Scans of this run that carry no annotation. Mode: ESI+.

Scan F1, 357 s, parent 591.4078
strong (>30%): 591.4053
weak (<5%): 589.4071 589.3347 588.4421 588.3513 440.2568 429.3490 414.2550 337.0895 282.2882 199.1239 141.1665 135.1063 133.0858

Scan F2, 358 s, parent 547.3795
strong (>30%): 547.3815
medium (5-30%): 545.3486 527.3156 439.2562 401.2151 388.3037 383.2053 371.2427 357.2229 213.1088 157.0862 141.1621 133.0853
weak (<5%): 528.3168

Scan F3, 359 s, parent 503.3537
strong (>30%): 503.3549
medium (5-30%): 438.1992 433.1875 415.1787 397.1693 177.1120 89.0604 85.0992
weak (<5%): 501.3921 456.2053 379.1658 210.1160 141.1602 133.0852

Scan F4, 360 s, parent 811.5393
strong (>30%): 811.5398
medium (5-30%): 184.0727
weak (<5%): 809.6009 809.5038 809.4531 809.4114 808.5900 808.4503 807.5885 807.4790 185.0772 177.1144 133.0850 85.0998

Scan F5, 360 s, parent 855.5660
strong (>30%): 855.5652
medium (5-30%): 853.5901
weak (<5%): 853.4900 852.6169 852.5716 852.5084 852.4462 851.6261 851.6001 813.3271 512.2889 497.2737 297.1245 89.0581

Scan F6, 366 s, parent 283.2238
strong (>30%): 283.2226
medium (5-30%): 265.1307 249.2202 241.0728 189.1113 160.9874 128.1044 121.0987 109.1022 109.0665 108.0858 107.0835 95.0764 85.0624

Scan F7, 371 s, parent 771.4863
strong (>30%): 771.4849
medium (5-30%): 471.2379
weak (<5%): 769.4534 769.3996 768.5304 768.4528 767.4437 685.3846 477.3097 475.3097 337.2695 248.2046 184.0703 111.1158

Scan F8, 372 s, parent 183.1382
strong (>30%): 183.1384 159.9671 141.9580
medium (5-30%): 177.9773 152.1013 118.9414 115.9635 113.9643 111.1147 107.9490 100.9410 99.0427 97.9678 90.9499

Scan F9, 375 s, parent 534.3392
strong (>30%): 534.3383
medium (5-30%): 532.3618 531.8264 531.3326 457.3511 141.1619 133.0868
weak (<5%): 495.3326 260.1605 177.1121 117.0906 99.1169 89.0580 85.1019

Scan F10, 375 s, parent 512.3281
strong (>30%): 512.3263
medium (5-30%): 510.3324 509.8308 509.3183 141.1651 133.0838 89.0612 85.1008
weak (<5%): 510.8274 509.2434 435.3656 373.2166 315.2216 177.1160

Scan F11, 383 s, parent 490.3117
strong (>30%): 474.3482 473.3446 451.3631 429.3177 385.2232 363.7108 363.2098 355.2236 341.1963 333.2109
medium (5-30%): 468.3894 407.3362 385.7245 341.6986

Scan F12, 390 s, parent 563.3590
strong (>30%): 563.3594 561.3976
medium (5-30%): 560.8539 560.3502
weak (<5%): 309.1975 247.1568 199.2020 141.1638 133.0828 117.0878 85.1012

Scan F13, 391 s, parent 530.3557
strong (>30%): 530.3531 527.3298 513.2844 495.3565 200.1366 188.1059 163.1112 161.1278 157.0939 133.0827 131.0849 99.1153 85.1004 81.0715

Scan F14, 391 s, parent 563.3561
strong (>30%): 563.3585 561.3979
medium (5-30%): 133.0848
weak (<5%): 560.8480 560.3727 560.3362 517.3314 337.0897 177.1129 166.0888 159.0951 141.1608 109.1002 89.0557

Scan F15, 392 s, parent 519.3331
strong (>30%): 519.3324 517.3730
medium (5-30%): 516.3267 141.1623
weak (<5%): 516.8316 481.3493 199.1267 166.0842 134.0877 133.0825 117.0866 99.1153 89.0587 85.0965

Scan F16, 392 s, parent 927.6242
strong (>30%): 927.6227
medium (5-30%): 923.6596
weak (<5%): 925.6176 924.6783 924.6342 427.2274 404.1891 351.2207 326.0829 289.1929 251.1601 199.2023 183.1354 141.1622

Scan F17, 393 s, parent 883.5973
strong (>30%): 883.5976
weak (<5%): 881.6315 881.5775 880.6388 880.5984 879.6383 879.5814 521.2059 195.1420

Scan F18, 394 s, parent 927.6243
strong (>30%): 927.6248
weak (<5%): 925.6901 925.6179 925.5312 924.6682 924.5511 923.6542 631.4219 485.3263 463.2980 397.2241 383.1906 351.2597 227.1265

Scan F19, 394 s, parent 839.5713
strong (>30%): 839.5708
weak (<5%): 837.5647 836.6138 835.6139 835.5760 507.3079 371.1848 184.0713

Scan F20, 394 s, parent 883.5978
strong (>30%): 883.5969
weak (<5%): 881.6021 881.5485 881.4937 880.6473 880.5900 880.4988 879.6207 579.3118 552.3327 551.3488 551.2970 223.1258 123.1154

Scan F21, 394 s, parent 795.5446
strong (>30%): 795.5439
weak (<5%): 793.5560 793.4902 793.3958 792.5942 792.4929 792.4126 791.5792 791.4977 383.1852 184.0728 125.0935

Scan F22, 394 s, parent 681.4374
strong (>30%): 681.4342
medium (5-30%): 679.4500
weak (<5%): 679.4156 678.4542 678.4124 663.4271 493.3299 383.1825 372.1823 371.1840 363.1985 353.1772 351.2515 327.1618

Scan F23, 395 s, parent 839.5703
strong (>30%): 839.5703
weak (<5%): 837.5751 837.4753 836.6266 836.5307 835.6151 255.0571 184.0726 179.1051 175.1360 145.0972

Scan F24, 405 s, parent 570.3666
strong (>30%): 570.3647
medium (5-30%): 568.4050 567.8566 553.4382 177.1107 133.0843 89.0572
weak (<5%): 568.3676 567.3677 554.4543 434.8047 434.3061 141.1654 85.1021

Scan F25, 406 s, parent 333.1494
strong (>30%): 333.1490
medium (5-30%): 331.1263 329.1166 315.2397 304.1599 297.1181 295.1366 243.0756 234.0108 227.0509 189.1609 178.9788 132.0858 95.0854

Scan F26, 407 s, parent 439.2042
strong (>30%): 416.1880
medium (5-30%): 434.1987 418.1890 417.1898 414.1929 398.1762
weak (<5%): 437.3286 423.3264 421.3381 325.1218 309.1239 280.0883 279.0818 169.1021

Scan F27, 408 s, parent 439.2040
strong (>30%): 416.1853
medium (5-30%): 439.2095 421.3643 418.1882 417.1923 415.1946 398.1822 374.1043 325.1174 307.1175 197.1278 173.1332 149.1305 133.0822

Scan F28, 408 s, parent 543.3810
strong (>30%): 541.3690 507.3641 233.1712 186.1232 175.1346 157.1012 117.0901
medium (5-30%): 540.3513 525.3828 487.3249 483.3503 447.2934 183.0659 81.0302

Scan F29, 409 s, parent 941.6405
strong (>30%): 941.6404
weak (<5%): 939.7182 939.6058 938.6896 938.5834 937.6744 937.6213 497.3415 479.3173 467.2958 410.1927 233.1151 191.1769 184.0690

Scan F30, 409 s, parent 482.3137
strong (>30%): 482.3154
medium (5-30%): 480.3108 479.8018 479.3487 479.3083 141.1621
weak (<5%): 425.2977 215.1428 187.1470 177.1135 161.0940 151.1129 133.0851 89.0595

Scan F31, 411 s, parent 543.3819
strong (>30%): 215.1443 186.1211 175.1319 157.1020 117.0904
medium (5-30%): 505.3374 447.2906 389.2505 291.2153 244.1642 233.1703 108.0846 99.0807 81.0316

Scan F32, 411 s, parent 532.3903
strong (>30%): 175.1310 166.1258 137.1059 117.0900 108.0861
medium (5-30%): 233.1729 204.1528 195.1486 176.1349 157.1199 146.1081 115.0739 99.0804 87.0428

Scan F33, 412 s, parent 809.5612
strong (>30%): 809.5598
medium (5-30%): 184.0721
weak (<5%): 807.5198 807.4835 806.6128 806.5178 805.6182 805.5366 395.3633 124.9985 89.0604

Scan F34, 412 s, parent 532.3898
strong (>30%): 233.1724 175.1310 166.1279 137.1058 117.0901 108.0853 99.0794
medium (5-30%): 234.1745 204.1534 176.1333 157.1197 118.0940 115.0747 87.0433

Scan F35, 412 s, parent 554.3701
strong (>30%): 554.3707
weak (<5%): 551.8573 551.3856 247.0503 234.1737 233.1775 204.0673 177.1071 175.1341 117.0888 108.0868 101.0952 99.0824 95.0832

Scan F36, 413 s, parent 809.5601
strong (>30%): 809.5602
medium (5-30%): 184.0731
weak (<5%): 807.5220 806.6460 806.6004 805.6484 805.6035 805.5453 494.3336 191.1050 185.0746 131.0842 125.0008 86.0946

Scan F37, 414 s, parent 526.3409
strong (>30%): 526.3402
medium (5-30%): 524.3474 523.3361 188.1024 133.0845 89.0584
weak (<5%): 523.8391 515.8509 515.3513 232.1293 210.1122 199.1231 177.1111 166.0922

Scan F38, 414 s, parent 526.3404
strong (>30%): 526.3395
medium (5-30%): 523.8345 523.3285
weak (<5%): 524.8358 524.3376 523.8671 515.8472 515.3334 232.1277 188.1036 177.1148 155.0959 133.0829 89.0595

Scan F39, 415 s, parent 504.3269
strong (>30%): 504.3263
medium (5-30%): 502.3787 501.3751 501.3422 493.3333 133.0834
weak (<5%): 502.3352 501.8316 395.2350 254.1413 210.1158 188.1036 177.1086 89.0599

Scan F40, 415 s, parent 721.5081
strong (>30%): 721.5072
medium (5-30%): 719.4353
weak (<5%): 718.5731 718.4594 717.9379 658.8210 623.3643 488.2897 466.3359 465.3449 465.2979 256.2595 184.0720 115.0727

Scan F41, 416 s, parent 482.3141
strong (>30%): 482.3130
medium (5-30%): 479.3059
weak (<5%): 480.3112 479.8029 479.3436 471.8206 471.3236 373.7153 373.2119 232.1288 210.1124 144.0754 133.0847 89.0593

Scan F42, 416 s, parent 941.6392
strong (>30%): 941.6382
weak (<5%): 939.6912 939.6260 938.6862 938.6342 938.5829 937.6863 496.3425 495.3447 466.3305 465.3335 133.0861 117.0903 89.0587

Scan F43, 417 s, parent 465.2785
strong (>30%): 465.2785
medium (5-30%): 367.1679 257.1040 249.0430 248.0951 235.0920 226.0850 205.0184 204.0694 182.0580 160.0456 147.0352 138.0318 85.1002

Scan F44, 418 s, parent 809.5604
strong (>30%): 809.5607
weak (<5%): 806.6125 805.6091 184.0721

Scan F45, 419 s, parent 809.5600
strong (>30%): 809.5604
weak (<5%): 806.6122 805.6061 184.0724

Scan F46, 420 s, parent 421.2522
strong (>30%): 421.2513
medium (5-30%): 324.1470 323.1410 313.2709 249.0448 248.0984 226.0817 205.0108 182.9512 182.0573 160.0440 147.0367 138.0302 89.0578

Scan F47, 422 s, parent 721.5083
strong (>30%): 721.5074
weak (<5%): 718.5566

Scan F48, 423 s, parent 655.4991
strong (>30%): 655.4974 184.0728 177.1108 133.0846 89.0585
medium (5-30%): 652.4211 621.3610 459.2833 329.3063 286.2839 285.2779 265.1644 221.1361 91.0751

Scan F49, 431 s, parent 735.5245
strong (>30%): 735.5227
weak (<5%): 733.5712 733.5166 733.4493 732.5795 732.4407 731.5652 643.0438 445.3731 401.2240 369.2997 189.1088 184.0699 117.0886

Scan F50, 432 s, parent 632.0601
strong (>30%): 632.0581
medium (5-30%): 630.4012 630.0573 629.4158 628.9116 628.4105 625.0662 177.1096 175.1307 144.0755 133.0855 89.0587
weak (<5%): 629.9149 232.1305

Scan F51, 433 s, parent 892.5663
strong (>30%): 892.5666
medium (5-30%): 890.5883 890.0911
weak (<5%): 889.6107 889.5639 888.6202 888.5585 882.1010 313.3086 232.1316 177.1096 133.0853 89.0581 87.0429

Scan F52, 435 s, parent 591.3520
strong (>30%): 591.3501 589.0356 588.7013 588.3672 588.0310
medium (5-30%): 589.4159 589.3716 233.1730 204.1521 204.0710 175.1327 137.1060 117.0903 108.0850

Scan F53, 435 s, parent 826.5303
strong (>30%): 826.5260
medium (5-30%): 824.5514 824.0478
weak (<5%): 823.5723 823.5095 816.0404 815.5439 265.1671 221.1366 184.0710 177.1111 144.0740 133.0835 89.0586

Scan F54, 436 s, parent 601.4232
strong (>30%): 563.3745 447.2907 389.2491 244.1656 215.1415 186.1225 157.1016 117.0898
medium (5-30%): 505.3309 273.1854 233.1743 175.1314 99.0780 81.0303

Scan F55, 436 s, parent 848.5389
strong (>30%): 848.5414
medium (5-30%): 846.5671 846.0645
weak (<5%): 845.5445 838.0539 821.4852 816.0361 815.5424 421.2464 377.2138 184.0714 177.1119 133.0823 89.0605

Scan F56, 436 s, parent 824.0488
strong (>30%): 824.0456
medium (5-30%): 822.0735 821.5700 821.5021 820.9893 820.4857 816.5402 184.0734 177.1091 133.0846 89.0589
weak (<5%): 333.1888 188.0986 166.0874

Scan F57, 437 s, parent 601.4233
strong (>30%): 505.3311 447.2914 244.1656 215.1440 186.1228 175.1308 157.1024 117.0902
medium (5-30%): 563.3766 389.2510 273.1870 233.1719 99.0800 81.0314

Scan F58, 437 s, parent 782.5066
strong (>30%): 782.5012
medium (5-30%): 780.5239 780.0206
weak (<5%): 779.5520 779.4980 772.5117 772.0104 771.5037 265.1620 221.1382 184.0735 177.1097 133.0842 89.0586

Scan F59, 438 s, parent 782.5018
strong (>30%): 782.4998
medium (5-30%): 780.5244 780.0213
weak (<5%): 779.4970 772.5062 772.0145 771.5094 243.1501 221.1381 199.1238 184.0724 177.1113 133.0849 89.0585

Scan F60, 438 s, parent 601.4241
strong (>30%): 505.3343 447.2933 215.1427 186.1225 175.1335 117.0896
medium (5-30%): 563.3803 389.2492 331.2241 273.1872 244.1644 233.1769 157.1023 81.0313

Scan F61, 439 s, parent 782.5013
strong (>30%): 782.5016
medium (5-30%): 780.5242 780.0212
weak (<5%): 779.5488 772.5144 772.0130 771.5002 377.2183 204.0705 184.0715 177.1118 166.0887 133.0849 89.0594

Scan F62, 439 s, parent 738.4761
strong (>30%): 738.4742
medium (5-30%): 736.4973 735.9948
weak (<5%): 735.5241 735.4714 728.4860 727.9809 727.4830 243.1484 221.1368 199.1231 177.1116 133.0849 89.0590

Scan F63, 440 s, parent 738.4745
strong (>30%): 738.4743
medium (5-30%): 736.4993 735.9952
weak (<5%): 735.5221 735.4655 728.4815 727.9883 727.4873 221.1360 177.1116 166.0904 144.0752 133.0847 89.0592

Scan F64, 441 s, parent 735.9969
strong (>30%): 735.9954
medium (5-30%): 734.0189 733.5190 733.4341 732.9303 732.4336 727.9812 727.4870 711.4185 710.4162 221.1368 177.1104 133.0836 89.0584

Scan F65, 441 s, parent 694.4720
strong (>30%): 692.4724 691.9700 177.1118 133.0848 89.0592
medium (5-30%): 692.9716 691.4920 683.9564 683.4608 243.1525 221.1368 199.1253 155.0970 117.0896

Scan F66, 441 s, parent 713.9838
strong (>30%): 713.9824
medium (5-30%): 712.0046 711.5024 711.4200 710.9163 710.4183 705.9688 705.4775 688.8982 688.4029 221.1398 177.1109 133.0851 89.0590

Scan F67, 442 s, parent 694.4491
strong (>30%): 694.4481
medium (5-30%): 692.4705 691.9702
weak (<5%): 691.4929 691.4406 684.4603 683.9594 683.4557 254.1430 221.1387 177.1102 133.0848 117.0899 89.0594

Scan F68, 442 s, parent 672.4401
strong (>30%): 672.4352
medium (5-30%): 670.4583 669.9566 177.1110 133.0844
weak (<5%): 669.4235 662.4474 661.9473 661.4439 243.1502 221.1379 199.1232 117.0891 89.0590

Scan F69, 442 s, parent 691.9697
strong (>30%): 691.9705
medium (5-30%): 689.9966 689.4889 688.9045 688.4033 683.9613 683.4576 177.1096 133.0846 89.0602
weak (<5%): 689.4158 684.4600 666.8934 232.1295

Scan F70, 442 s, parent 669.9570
strong (>30%): 669.9571
medium (5-30%): 667.9848 667.4741 662.4454 661.9431 661.4428 221.1380 199.1249 184.0712 177.1105 133.0845 89.0591
weak (<5%): 254.1396 243.1539

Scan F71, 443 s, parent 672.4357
strong (>30%): 672.4352
medium (5-30%): 670.4589 669.9567
weak (<5%): 669.4247 662.4481 661.9444 661.4444 265.1663 221.1370 177.1110 144.0756 133.0848 117.0896 89.0593

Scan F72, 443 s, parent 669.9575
strong (>30%): 669.9578
medium (5-30%): 667.9725 667.4749 667.3879 666.8883 666.3869 661.9443 661.4445 377.2119 221.1367 184.0717 177.1106 133.0850 89.0589

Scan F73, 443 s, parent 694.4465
strong (>30%): 694.4481
medium (5-30%): 692.4712 691.9683
weak (<5%): 691.4948 691.4307 683.9498 683.4644 673.8865 673.3831 661.4465 254.1388 133.0849 117.0900 89.0571

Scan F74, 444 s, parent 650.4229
strong (>30%): 650.4220
medium (5-30%): 648.4448 647.9445
weak (<5%): 647.4150 640.4354 639.9304 639.4310 221.1372 215.1443 199.1259 177.1111 133.0849 117.0905 89.0591

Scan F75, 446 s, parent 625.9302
strong (>30%): 625.9303 623.0305 622.0290
medium (5-30%): 624.0372 622.8700 617.9205 617.4193 540.0020 393.9718 221.1367 177.1103 133.0850 117.0896 89.0589

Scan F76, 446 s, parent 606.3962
strong (>30%): 606.3952
medium (5-30%): 604.4189 603.9171
weak (<5%): 603.3860 596.4051 595.9068 595.4035 483.2777 221.1363 210.1147 188.1023 177.1112 133.0850 89.0589

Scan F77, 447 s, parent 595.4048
strong (>30%): 595.4059 592.8756 592.3730 591.8767 188.1022 177.1107 166.0888 133.0846 89.0596
medium (5-30%): 483.7823 483.2798 254.1415 232.1305 210.1143

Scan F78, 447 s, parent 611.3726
strong (>30%): 611.3730 607.9013
medium (5-30%): 608.4000 607.3983 347.1845 329.1758 311.1686 205.0130 204.0695 182.0577 160.0446 147.0369 138.0318 133.0840

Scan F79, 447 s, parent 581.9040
strong (>30%): 581.9039 573.8898 573.3911 133.0850
medium (5-30%): 574.3931 461.7652 461.2673 344.2541 276.1570 254.1418 221.1387 210.1161 177.1125 89.0592

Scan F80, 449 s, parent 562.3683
strong (>30%): 562.3693
weak (<5%): 560.3924 559.8876 559.3644 551.8799 551.3765 439.7530 439.2527 232.1260 188.1044 177.1107 166.0887 133.0838 89.0598

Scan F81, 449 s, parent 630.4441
strong (>30%): 628.9111 628.4070 505.3326 447.2919 389.2492 273.1865 244.1655 233.1729 215.1435 186.1232 175.1290 157.1025 117.0903
medium (5-30%): 99.0793

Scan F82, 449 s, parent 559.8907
strong (>30%): 559.8880 551.8815 551.3795 177.1102 133.0844 89.0599
medium (5-30%): 556.8339 552.3807 534.8118 439.2558 276.1549 254.1410 232.1276 188.1044

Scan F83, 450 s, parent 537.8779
strong (>30%): 537.8763 529.8680 529.3637 417.2393 232.1278 221.1386 188.1021 177.1135 133.0849 89.0593
medium (5-30%): 534.8134 276.1546 254.1434 210.1159

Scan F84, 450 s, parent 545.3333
strong (>30%): 545.3322
medium (5-30%): 542.3593 541.8610 433.2118 249.0401 205.0152 204.0700 182.0583 160.0440 147.0364 138.0314
weak (<5%): 337.0927 257.1024 133.0856

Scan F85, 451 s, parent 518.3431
strong (>30%): 518.3427
weak (<5%): 516.3654 515.8476 515.3329 507.8520 507.3521 395.7273 395.2275 232.1275 188.1021 177.1115 166.0883 133.0850 89.0591

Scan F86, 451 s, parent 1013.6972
strong (>30%): 1013.6964
weak (<5%): 1010.7486 1009.7482 89.0589

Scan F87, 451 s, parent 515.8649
strong (>30%): 515.8594 507.8528 507.3501 395.2256 254.1420 210.1171 188.1017 133.0841 89.0583
medium (5-30%): 395.7292 300.2326 232.1306 177.1103 166.0897

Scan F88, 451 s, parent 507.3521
strong (>30%): 507.3512 504.8201 504.3210 210.1163 188.1024 177.1082 166.0898 144.0756 133.0847 89.0586 85.1005
medium (5-30%): 377.2144 254.1399 232.1281

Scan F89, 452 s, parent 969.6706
strong (>30%): 969.6709
weak (<5%): 967.7195 966.7200 965.7195

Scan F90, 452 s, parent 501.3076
strong (>30%): 501.3074
medium (5-30%): 483.3664 389.1808 313.2720 249.0371 245.1372 227.1272 205.0140 204.0717 182.0579 160.0454 147.0367 138.0323 89.0594

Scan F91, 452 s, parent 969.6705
strong (>30%): 969.6704
weak (<5%): 966.7166 965.7136 523.3574
